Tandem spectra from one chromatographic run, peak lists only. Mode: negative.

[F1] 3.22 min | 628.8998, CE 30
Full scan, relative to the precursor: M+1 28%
(61.9803, 94)
(62.9611, 77)
(100.9323, 91)
(137.0854, 83)
(142.1430, 87)
(143.1873, 94)
(173.1722, 86)
(178.8624, 77)
(317.7386, 78)
(408.1856, 100)

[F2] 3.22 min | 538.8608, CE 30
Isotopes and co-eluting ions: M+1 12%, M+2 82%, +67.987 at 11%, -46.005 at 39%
(61.9872, 92)
(80.9156, 95)
(281.9727, 75)
(305.1987, 100)
(353.4320, 83)
(379.8056, 84)
(531.3655, 87)

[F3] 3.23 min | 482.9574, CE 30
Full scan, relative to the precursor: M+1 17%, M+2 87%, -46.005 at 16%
(175.9612, 87)
(370.0358, 90)
(433.0124, 100)
(471.4382, 98)

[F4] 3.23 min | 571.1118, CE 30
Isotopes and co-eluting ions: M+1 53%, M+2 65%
(50.9636, 54)
(61.9872, 100)
(178.2093, 55)
(275.9972, 55)
(317.3764, 61)
(354.0285, 64)

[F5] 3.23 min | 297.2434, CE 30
(54.8915, 16)
(158.8609, 16)
(174.8385, 17)
(192.9870, 17)
(273.9542, 21)
(276.0280, 19)
(297.2435, 100)

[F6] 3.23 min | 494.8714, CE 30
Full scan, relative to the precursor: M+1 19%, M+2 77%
(97.1059, 100)
(142.9928, 87)
(149.9329, 85)
(302.7197, 78)
(420.8241, 86)

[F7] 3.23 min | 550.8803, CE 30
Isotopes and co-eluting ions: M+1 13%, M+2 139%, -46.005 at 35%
(65.0696, 9)
(91.9905, 8)
(100.9328, 13)
(106.0313, 10)
(210.1917, 18)
(210.1987, 51)
(210.2112, 100)
(530.8912, 9)

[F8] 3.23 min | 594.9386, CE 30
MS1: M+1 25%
(203.7623, 77)
(311.0573, 73)
(351.3209, 100)
(355.1007, 81)
(360.3745, 76)

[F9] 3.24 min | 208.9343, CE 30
(55.9892, 74)
(112.9844, 92)
(113.0940, 83)
(116.0167, 86)
(124.0147, 100)
(196.2178, 86)

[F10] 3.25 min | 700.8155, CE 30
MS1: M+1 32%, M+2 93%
(70.0466, 29)
(74.0180, 27)
(91.9962, 34)
(100.9322, 65)
(115.9195, 100)
(158.9749, 38)
(162.0670, 34)
(226.8700, 29)
(283.3147, 30)
(361.9521, 34)
(580.9051, 33)

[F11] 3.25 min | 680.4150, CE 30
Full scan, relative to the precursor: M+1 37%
(50.0391, 6)
(64.0739, 7)
(100.9326, 7)
(115.9201, 7)
(147.9453, 6)
(171.1019, 58)
(210.1827, 100)
(241.2171, 17)
(252.9199, 6)
(286.3106, 7)
(445.0185, 6)
(455.1398, 7)
(519.0877, 7)

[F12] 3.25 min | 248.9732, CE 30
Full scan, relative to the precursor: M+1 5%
(112.9844, 1)
(248.9731, 100)

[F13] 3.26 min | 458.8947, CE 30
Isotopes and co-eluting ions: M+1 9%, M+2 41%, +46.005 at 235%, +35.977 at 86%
(126.0999, 91)
(129.1327, 80)
(173.0508, 94)
(188.9642, 99)
(257.1943, 88)
(315.3831, 91)
(430.7317, 100)

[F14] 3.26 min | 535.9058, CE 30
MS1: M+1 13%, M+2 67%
(52.0741, 7)
(61.9871, 38)
(65.9171, 7)
(131.9258, 8)
(198.8255, 7)
(210.1665, 100)
(210.1791, 30)
(223.9699, 7)
(254.8324, 9)
(278.9821, 8)
(287.3528, 8)
(351.3304, 7)
(492.1248, 9)
(511.1728, 8)

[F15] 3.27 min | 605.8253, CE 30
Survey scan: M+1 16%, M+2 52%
(61.9873, 100)
(90.0872, 36)
(115.0140, 33)
(126.1466, 33)
(130.9576, 31)
(148.0424, 30)
(160.0251, 26)
(209.9023, 32)
(233.0964, 34)
(334.3103, 38)
(487.1398, 31)
(544.6365, 36)

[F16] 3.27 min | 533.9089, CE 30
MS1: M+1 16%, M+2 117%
(61.9872, 53)
(210.1831, 100)
(220.0866, 8)
(309.2892, 8)
(323.0551, 7)

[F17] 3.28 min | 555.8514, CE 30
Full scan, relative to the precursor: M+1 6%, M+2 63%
(60.8971, 23)
(61.9872, 100)
(61.9888, 22)
(116.0382, 24)
(224.8251, 23)
(458.0184, 30)
(490.0993, 31)

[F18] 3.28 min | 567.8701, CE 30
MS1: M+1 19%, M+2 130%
(55.0496, 22)
(61.9872, 100)
(89.9559, 18)
(134.0109, 24)
(135.1748, 21)
(162.0581, 22)
(290.2352, 20)
(378.4043, 23)
(404.4141, 24)
(499.7718, 26)
(540.3426, 27)

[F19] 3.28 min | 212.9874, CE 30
(55.9591, 4)
(68.9947, 7)
(112.9846, 32)
(118.9232, 12)
(128.0091, 100)
(166.9931, 6)
(168.9886, 46)
(176.9486, 8)
(180.9066, 12)

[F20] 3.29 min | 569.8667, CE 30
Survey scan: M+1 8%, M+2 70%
(61.9872, 100)
(70.0014, 18)
(87.0831, 18)
(109.0434, 19)
(144.9731, 20)
(162.0566, 27)
(172.9961, 17)

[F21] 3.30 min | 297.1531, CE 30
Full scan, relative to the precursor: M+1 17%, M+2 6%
(58.0354, 2)
(92.0410, 3)
(132.8827, 3)
(142.8174, 3)
(227.0973, 2)
(297.1529, 100)

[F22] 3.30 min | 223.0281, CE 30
(108.9235, 2)
(153.8752, 2)
(176.9487, 4)
(223.0280, 100)

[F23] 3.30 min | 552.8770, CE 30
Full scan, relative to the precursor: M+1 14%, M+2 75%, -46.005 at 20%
(50.9234, 81)
(50.9851, 87)
(93.1266, 80)
(94.9597, 88)
(101.0291, 100)
(114.0303, 80)
(117.8936, 85)
(191.0890, 93)
(196.9807, 87)
(440.2490, 100)

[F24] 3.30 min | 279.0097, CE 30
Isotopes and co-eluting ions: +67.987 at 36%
(57.0331, 8)
(57.9096, 7)
(63.0243, 6)
(115.0312, 7)
(128.0091, 100)
(152.0047, 6)
(182.0780, 8)
(260.8618, 7)

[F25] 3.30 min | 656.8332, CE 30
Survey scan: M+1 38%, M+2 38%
(81.0042, 13)
(100.9324, 20)
(115.9195, 16)
(153.0644, 11)
(210.1225, 89)
(210.1354, 100)
(222.1323, 11)
(309.2640, 12)
(331.0497, 11)
(421.7655, 11)
(445.1899, 11)
(472.6577, 12)
(486.2939, 12)
(556.4346, 11)

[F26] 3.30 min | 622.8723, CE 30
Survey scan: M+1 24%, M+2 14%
(67.0583, 6)
(70.0017, 7)
(95.8994, 7)
(115.9198, 8)
(138.9554, 8)
(145.9867, 9)
(162.0483, 7)
(164.0867, 7)
(164.1085, 7)
(210.1864, 26)
(210.1985, 100)
(535.8100, 7)
(565.7896, 8)

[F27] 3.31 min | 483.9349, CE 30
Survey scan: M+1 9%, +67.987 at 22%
(61.9873, 60)
(62.8576, 27)
(90.4761, 24)
(93.3272, 21)
(95.0011, 23)
(110.3539, 26)
(210.6788, 100)
(210.6984, 100)
(210.7153, 25)
(214.4467, 26)
(214.4567, 64)
(214.4669, 27)
(264.6646, 27)
(302.5923, 49)

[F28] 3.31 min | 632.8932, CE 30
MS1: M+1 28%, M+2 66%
(51.0419, 8)
(57.9088, 7)
(83.9977, 9)
(100.9326, 28)
(115.9196, 36)
(158.9746, 23)
(180.9383, 9)
(210.1074, 49)
(210.1199, 100)
(563.2877, 9)
(591.5403, 9)

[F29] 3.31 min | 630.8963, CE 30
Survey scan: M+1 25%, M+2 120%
(52.9919, 67)
(53.9825, 55)
(64.9965, 53)
(100.9326, 55)
(115.9198, 100)
(209.0173, 56)
(257.8181, 64)
(505.2530, 58)
(534.3150, 63)
(618.5392, 83)

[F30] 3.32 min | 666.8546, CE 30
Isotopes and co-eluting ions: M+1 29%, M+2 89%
(54.9192, 15)
(100.9325, 66)
(104.8658, 15)
(115.9197, 100)
(135.1695, 13)
(144.9155, 14)
(158.9747, 50)
(261.8187, 14)
(359.0599, 15)
(475.1862, 17)
(586.5572, 14)

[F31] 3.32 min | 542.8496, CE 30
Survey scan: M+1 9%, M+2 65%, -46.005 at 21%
(65.9210, 82)
(122.9907, 97)
(200.0507, 100)
(212.0306, 94)
(291.9556, 93)

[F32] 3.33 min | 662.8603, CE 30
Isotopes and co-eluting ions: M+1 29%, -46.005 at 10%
(50.9387, 56)
(100.9325, 100)
(115.9197, 65)
(149.1051, 53)
(268.0907, 62)
(318.2042, 67)
(362.1152, 60)
(499.4432, 62)
(632.6691, 68)

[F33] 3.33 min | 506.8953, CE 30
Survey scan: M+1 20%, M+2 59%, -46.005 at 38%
(211.2473, 85)
(282.0134, 92)
(352.0319, 100)
(464.2506, 96)
(486.0221, 89)

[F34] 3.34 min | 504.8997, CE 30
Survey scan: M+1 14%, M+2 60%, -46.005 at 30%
(61.9823, 82)
(82.0135, 84)
(162.0874, 100)
(248.7822, 77)
(268.2272, 83)
(304.1294, 87)
(310.6962, 84)
(441.8116, 80)

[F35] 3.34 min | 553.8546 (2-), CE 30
(80.3705, 23)
(91.1470, 26)
(101.2964, 27)
(110.8172, 26)
(143.9891, 29)
(210.3401, 33)
(214.4504, 56)
(214.4617, 100)
(269.2494, 58)
(302.5962, 50)
(499.2797, 29)
(510.1588, 27)
(582.6376, 29)
(885.2514, 27)

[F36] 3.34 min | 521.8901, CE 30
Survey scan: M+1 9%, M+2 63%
(61.9873, 100)
(62.0185, 13)
(71.0727, 15)
(330.3202, 14)
(443.9017, 15)

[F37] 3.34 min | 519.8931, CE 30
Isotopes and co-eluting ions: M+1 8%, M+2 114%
(61.9873, 100)
(84.9257, 21)
(130.0366, 27)
(145.8615, 23)
(162.0978, 23)
(227.1927, 24)
(236.1907, 27)
(384.8370, 29)
(438.1535, 29)

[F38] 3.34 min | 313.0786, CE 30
(50.0404, 6)
(50.9929, 6)
(51.0292, 6)
(76.9622, 7)
(84.1194, 6)
(91.0210, 100)
(236.2617, 7)
(248.0459, 7)
(255.2323, 16)
(261.7805, 7)
(266.1643, 8)
(272.8641, 6)
(302.7193, 7)

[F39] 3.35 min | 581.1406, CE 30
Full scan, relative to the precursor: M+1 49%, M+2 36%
(91.0208, 54)
(135.0637, 34)
(136.0828, 32)
(223.0286, 100)
(344.1456, 32)
(379.7352, 40)
(543.5651, 34)

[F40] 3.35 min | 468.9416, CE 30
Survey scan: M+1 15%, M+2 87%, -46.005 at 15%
(64.0916, 6)
(128.8859, 6)
(155.9409, 6)
(189.8551, 6)
(210.2307, 100)
(380.7332, 7)

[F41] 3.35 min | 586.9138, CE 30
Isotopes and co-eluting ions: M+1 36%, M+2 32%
(50.9038, 75)
(50.9438, 71)
(91.9871, 71)
(161.9541, 86)
(162.1085, 100)
(194.9926, 77)
(202.9139, 74)
(212.0910, 75)
(225.0551, 92)
(264.0436, 81)
(493.7000, 77)

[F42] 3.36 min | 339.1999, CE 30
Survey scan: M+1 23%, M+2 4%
(58.8889, 3)
(150.0225, 4)
(153.0983, 4)
(235.1537, 4)
(290.0385, 4)
(339.1998, 100)

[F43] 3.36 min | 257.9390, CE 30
(59.9585, 4)
(80.9981, 4)
(85.9486, 4)
(128.0092, 10)
(191.0812, 4)
(257.9390, 100)

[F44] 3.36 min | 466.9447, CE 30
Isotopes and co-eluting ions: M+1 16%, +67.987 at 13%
(50.5625, 32)
(72.2096, 28)
(79.1300, 36)
(98.8096, 32)
(103.8356, 27)
(138.1033, 30)
(149.4048, 32)
(156.9166, 29)
(157.3602, 32)
(200.4820, 38)
(214.4523, 100)
(214.4650, 58)
(302.5941, 41)
(308.5949, 30)

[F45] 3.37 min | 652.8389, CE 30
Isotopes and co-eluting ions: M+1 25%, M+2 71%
(86.1068, 21)
(100.9324, 57)
(115.9196, 100)
(158.9743, 50)
(233.8552, 24)
(277.3018, 24)
(340.9388, 27)

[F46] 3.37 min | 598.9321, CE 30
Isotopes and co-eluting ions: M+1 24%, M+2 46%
(55.0736, 89)
(59.0371, 75)
(96.8839, 71)
(207.9311, 82)
(256.2800, 75)
(273.0544, 83)
(397.7138, 89)
(434.9850, 85)
(498.8329, 74)
(582.1779, 100)

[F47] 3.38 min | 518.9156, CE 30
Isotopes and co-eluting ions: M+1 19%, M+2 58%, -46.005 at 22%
(51.0408, 72)
(66.0717, 78)
(77.9803, 73)
(93.1112, 64)
(103.9318, 69)
(114.8704, 78)
(132.1398, 73)
(186.9553, 72)
(232.0054, 72)
(281.1637, 77)
(368.6617, 89)
(415.7104, 86)
(466.3864, 80)
(498.7400, 100)

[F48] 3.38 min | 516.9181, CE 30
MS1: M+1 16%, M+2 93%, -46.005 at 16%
(101.8754, 7)
(172.8067, 7)
(182.1429, 7)
(210.1483, 100)
(210.1608, 27)
(325.9762, 8)
(359.1828, 9)
(370.9613, 7)
(421.4775, 8)
(454.4344, 8)
(485.6787, 8)
(488.1407, 7)
(493.9180, 7)
(497.3435, 9)

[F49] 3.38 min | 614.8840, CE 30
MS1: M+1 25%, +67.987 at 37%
(55.9338, 72)
(115.9194, 82)
(142.1187, 83)
(145.0289, 73)
(151.1001, 90)
(158.9746, 100)
(165.2127, 78)
(241.0230, 70)
(267.0662, 61)
(267.2443, 65)
(285.3005, 71)

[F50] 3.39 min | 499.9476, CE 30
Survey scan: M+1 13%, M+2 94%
(50.9104, 25)
(55.0347, 29)
(59.0203, 24)
(61.9873, 100)
(75.0930, 26)
(162.1002, 25)
(194.9931, 29)
(211.2654, 26)
(213.9399, 99)
(267.0191, 26)
(433.4261, 34)
(458.0173, 28)
(464.9612, 29)
(472.3582, 28)

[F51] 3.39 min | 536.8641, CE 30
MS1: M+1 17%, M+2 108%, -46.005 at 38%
(108.9662, 100)
(269.2676, 89)
(333.9917, 85)
(455.7629, 89)

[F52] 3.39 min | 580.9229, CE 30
(84.0726, 9)
(91.0208, 15)
(184.0352, 8)
(210.1155, 100)
(210.1281, 59)
(210.1357, 17)
(220.0183, 9)
(223.0279, 38)
(437.0932, 10)

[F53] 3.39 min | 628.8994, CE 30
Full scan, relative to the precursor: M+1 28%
(50.0771, 83)
(59.9303, 81)
(224.9268, 83)
(324.2472, 94)
(331.9335, 82)
(339.4171, 92)
(620.7248, 100)

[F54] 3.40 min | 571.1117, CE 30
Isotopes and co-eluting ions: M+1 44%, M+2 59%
(72.9420, 75)
(103.9949, 65)
(119.0544, 75)
(148.1519, 100)
(254.2912, 81)
(302.7885, 73)
(442.0154, 80)
(529.8015, 76)

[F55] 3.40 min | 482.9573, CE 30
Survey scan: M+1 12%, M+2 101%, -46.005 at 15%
(78.1005, 95)
(108.9895, 81)
(133.9107, 100)
(134.0270, 90)
(279.7137, 87)
(347.3661, 80)
(353.8440, 92)

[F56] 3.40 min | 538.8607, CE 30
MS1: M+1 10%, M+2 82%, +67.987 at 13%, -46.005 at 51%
(54.0714, 91)
(79.0774, 90)
(158.0686, 87)
(163.9423, 91)
(164.0066, 91)
(174.9073, 92)
(268.7424, 91)
(328.3030, 100)
(338.2659, 93)

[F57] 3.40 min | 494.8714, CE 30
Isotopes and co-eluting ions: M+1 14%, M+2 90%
(153.8809, 86)
(253.9220, 82)
(306.1585, 100)
(365.0567, 93)

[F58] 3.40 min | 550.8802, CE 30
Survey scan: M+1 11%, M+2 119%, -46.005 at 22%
(55.0730, 80)
(62.9220, 90)
(87.0638, 84)
(131.0048, 84)
(153.9961, 80)
(429.4294, 89)
(507.4709, 91)
(527.9577, 100)

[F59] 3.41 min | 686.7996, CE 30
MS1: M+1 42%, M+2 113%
(100.9328, 9)
(115.9199, 13)
(143.1436, 7)
(158.9746, 11)
(210.2691, 100)
(229.7738, 7)
(250.0252, 7)
(251.2093, 7)
(345.3834, 8)
(396.4372, 8)

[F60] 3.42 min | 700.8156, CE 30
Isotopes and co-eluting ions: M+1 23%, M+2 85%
(60.0338, 32)
(64.0107, 36)
(100.9323, 64)
(115.9196, 100)
(158.9744, 74)
(226.0680, 37)
(247.1198, 38)
(319.9919, 36)
(392.8136, 39)
(512.8417, 43)
(698.9029, 40)

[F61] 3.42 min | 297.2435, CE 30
(51.0171, 14)
(99.9805, 17)
(233.9417, 16)
(289.9750, 15)
(297.2442, 100)

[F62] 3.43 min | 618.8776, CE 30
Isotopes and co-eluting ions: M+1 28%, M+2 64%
(51.0028, 23)
(57.0855, 21)
(97.1178, 27)
(100.9326, 75)
(115.9195, 100)
(158.9745, 65)
(197.1521, 22)
(210.1713, 31)
(221.7657, 27)
(236.1650, 28)
(288.0403, 24)
(301.2050, 23)
(430.6854, 25)

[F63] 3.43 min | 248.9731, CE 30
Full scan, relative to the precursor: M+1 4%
(248.9422, 1)
(248.9731, 100)
(249.0439, 1)

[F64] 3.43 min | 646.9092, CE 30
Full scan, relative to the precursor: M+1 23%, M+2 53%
(91.8830, 71)
(100.9326, 87)
(162.0578, 80)
(208.9066, 79)
(294.2392, 74)
(510.2329, 86)
(628.6861, 100)

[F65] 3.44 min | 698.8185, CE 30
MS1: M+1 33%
(61.9988, 9)
(108.8790, 9)
(115.9197, 21)
(158.9746, 14)
(210.1966, 59)
(210.2094, 100)
(234.0032, 9)
(249.3155, 9)
(341.8533, 10)
(352.7533, 10)
(362.2921, 10)
(423.5033, 11)
(480.0763, 12)

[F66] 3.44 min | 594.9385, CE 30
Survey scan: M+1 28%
(102.9307, 10)
(151.8745, 12)
(164.9594, 9)
(171.8133, 10)
(210.2080, 12)
(210.2165, 67)
(210.2292, 100)
(215.9751, 11)
(279.7346, 11)
(490.3735, 11)
(516.0618, 12)
(555.3537, 10)

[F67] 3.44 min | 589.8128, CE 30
(61.9872, 100)
(72.0540, 43)
(74.0611, 45)
(89.8846, 54)
(109.1134, 48)
(121.1563, 55)
(159.8914, 50)
(162.0503, 64)
(289.8667, 48)
(385.3200, 52)
(433.3254, 57)
(587.2979, 59)

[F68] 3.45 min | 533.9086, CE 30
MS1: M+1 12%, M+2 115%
(61.9872, 100)
(68.9882, 27)
(128.9948, 25)
(204.8436, 22)
(216.1487, 23)
(370.7339, 34)
(387.4066, 26)
(395.2701, 28)
(412.3542, 30)

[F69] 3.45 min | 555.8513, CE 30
(61.9873, 23)
(67.0086, 7)
(159.0122, 9)
(210.1796, 100)
(210.1930, 31)
(210.8111, 7)
(361.8101, 8)

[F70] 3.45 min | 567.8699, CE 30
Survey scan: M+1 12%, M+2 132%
(61.9873, 100)
(74.0476, 32)
(104.1180, 29)
(105.0365, 29)
(273.7498, 34)
(279.3220, 31)
(282.6962, 29)
(387.3445, 32)
(406.4213, 32)
(539.4120, 32)

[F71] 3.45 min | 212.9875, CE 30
(68.9946, 9)
(105.8941, 4)
(112.9845, 33)
(118.9232, 10)
(128.0092, 100)
(144.9315, 4)
(162.0561, 4)
(168.9887, 35)
(176.9480, 8)
(180.9062, 12)
(182.8579, 4)
(190.0738, 5)
(203.1687, 5)
(208.0554, 4)

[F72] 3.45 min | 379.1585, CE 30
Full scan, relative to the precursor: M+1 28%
(99.9248, 86)
(116.9275, 100)
(137.1263, 28)
(174.9556, 61)
(267.0634, 26)
(299.7345, 26)
(328.7012, 27)
(379.1580, 84)

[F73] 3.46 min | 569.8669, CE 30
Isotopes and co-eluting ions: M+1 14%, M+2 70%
(50.0316, 14)
(52.9904, 16)
(61.9873, 100)
(98.9028, 15)
(109.0541, 20)
(129.0034, 21)
(247.8748, 19)
(330.2855, 19)
(346.1664, 16)
(385.6922, 18)
(451.2728, 16)

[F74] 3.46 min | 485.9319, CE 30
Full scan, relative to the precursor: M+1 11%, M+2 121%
(53.5255, 20)
(59.2072, 18)
(61.9873, 100)
(63.2505, 19)
(66.5528, 19)
(70.4694, 20)
(103.6382, 20)
(129.5775, 18)
(130.4582, 20)
(131.4295, 19)
(214.6756, 98)
(257.0722, 19)
(302.6082, 25)

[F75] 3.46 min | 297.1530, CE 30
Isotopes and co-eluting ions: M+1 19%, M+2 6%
(83.9642, 2)
(131.9330, 2)
(193.0175, 2)
(237.7524, 2)
(297.1528, 100)

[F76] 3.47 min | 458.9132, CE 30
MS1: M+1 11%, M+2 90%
(52.0106, 80)
(59.9034, 90)
(70.1014, 70)
(76.0358, 66)
(116.9080, 100)
(142.1562, 69)
(221.1259, 70)
(271.3342, 78)
(332.7687, 77)
(453.8631, 78)

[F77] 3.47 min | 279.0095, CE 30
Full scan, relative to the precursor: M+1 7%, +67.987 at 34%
(50.0040, 7)
(95.9917, 6)
(104.0543, 6)
(128.0092, 100)
(205.8447, 7)
(232.9237, 9)

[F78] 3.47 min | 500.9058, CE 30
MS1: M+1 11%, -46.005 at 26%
(51.0060, 100)
(51.0212, 72)
(53.9061, 75)
(76.0355, 73)
(82.0151, 78)
(83.0956, 86)
(98.8782, 86)
(162.0811, 83)
(245.2595, 85)
(251.9597, 88)
(295.7984, 89)
(365.8347, 77)
(401.1379, 78)
(401.4571, 80)

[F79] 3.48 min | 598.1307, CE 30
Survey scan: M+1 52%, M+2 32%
(58.0313, 10)
(61.9874, 26)
(76.0203, 9)
(83.8719, 10)
(94.0434, 12)
(125.1557, 11)
(130.9921, 10)
(210.1273, 100)
(210.1402, 84)
(240.1431, 10)
(545.8044, 12)

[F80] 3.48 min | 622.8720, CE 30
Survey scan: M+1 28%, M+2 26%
(78.9367, 62)
(100.9325, 100)
(140.0240, 73)
(157.8409, 64)
(158.9746, 75)
(162.0900, 79)
(177.1737, 71)
(284.1586, 69)
(319.2523, 66)
(334.8803, 77)

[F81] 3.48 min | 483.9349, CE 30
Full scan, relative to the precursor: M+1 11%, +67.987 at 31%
(61.0410, 31)
(61.9873, 100)
(61.9906, 32)
(152.0351, 31)
(199.2364, 41)
(219.1031, 33)
(393.4657, 30)
(424.9691, 36)

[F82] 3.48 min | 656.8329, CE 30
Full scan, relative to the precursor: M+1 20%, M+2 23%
(51.0175, 55)
(51.0324, 43)
(65.9799, 44)
(86.0565, 45)
(98.0837, 40)
(103.9798, 42)
(115.9197, 100)
(161.1118, 43)
(162.0868, 60)
(242.8871, 58)

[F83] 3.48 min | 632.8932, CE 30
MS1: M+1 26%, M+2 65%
(56.0793, 10)
(97.9976, 9)
(100.9325, 33)
(115.9197, 30)
(158.9746, 30)
(194.8224, 10)
(210.1130, 100)
(210.1256, 65)
(238.2089, 10)
(435.2794, 11)
(458.2090, 13)

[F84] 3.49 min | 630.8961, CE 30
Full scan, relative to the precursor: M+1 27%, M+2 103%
(50.9655, 100)
(143.1311, 93)
(193.8027, 78)
(334.8561, 88)
(543.0877, 86)

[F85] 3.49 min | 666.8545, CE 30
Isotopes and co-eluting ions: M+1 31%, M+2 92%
(100.9325, 80)
(115.9197, 100)
(158.9747, 77)
(253.0398, 21)
(292.7497, 20)
(352.4241, 22)

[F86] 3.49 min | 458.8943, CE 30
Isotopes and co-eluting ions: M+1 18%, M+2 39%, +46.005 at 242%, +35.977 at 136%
(76.9855, 76)
(136.1725, 91)
(294.8223, 87)
(402.2843, 100)

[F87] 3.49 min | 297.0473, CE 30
(61.9327, 14)
(66.9890, 14)
(118.9478, 14)
(149.0088, 26)
(158.1767, 15)
(172.1707, 14)
(211.1308, 97)
(211.1439, 69)
(264.9856, 18)
(281.0150, 23)
(284.3470, 20)
(297.0470, 100)

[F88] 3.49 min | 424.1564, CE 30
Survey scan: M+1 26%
(99.9247, 100)
(115.9198, 50)
(200.8822, 48)
(277.0012, 54)

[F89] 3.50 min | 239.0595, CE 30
(91.0210, 6)
(223.0279, 100)

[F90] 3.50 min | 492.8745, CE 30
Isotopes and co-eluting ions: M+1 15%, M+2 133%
(83.0572, 78)
(89.9428, 79)
(112.9344, 100)
(162.1264, 90)
(251.1477, 71)
(431.2474, 75)
(482.9753, 86)

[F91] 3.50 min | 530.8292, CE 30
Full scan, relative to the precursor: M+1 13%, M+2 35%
(63.9132, 87)
(75.0703, 78)
(103.8732, 86)
(105.1444, 81)
(162.1204, 100)
(196.0172, 92)
(293.3124, 83)
(415.4236, 99)
(521.0181, 87)

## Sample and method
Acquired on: Thermo Q Exactive HF-X Orbitrap
Study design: Lipidomics of plasma lipoprotein fractions separated by size exclusion chromatography from transgenic mice carrying human PNPLA3 I148M or wild-type PNPLA3. The aim is to compare triglyceride abundance across VLDL fractions to assess VLDL secretion differences.
Run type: pooled QC
Method: reversed phase C30, polarity switching
This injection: chromatography: Reversed phase; Thermo Accucore C30 (150 x 2.1 mm, 2.6 µm); material: Blood (plasma); sec fraction: QC Pool
Study: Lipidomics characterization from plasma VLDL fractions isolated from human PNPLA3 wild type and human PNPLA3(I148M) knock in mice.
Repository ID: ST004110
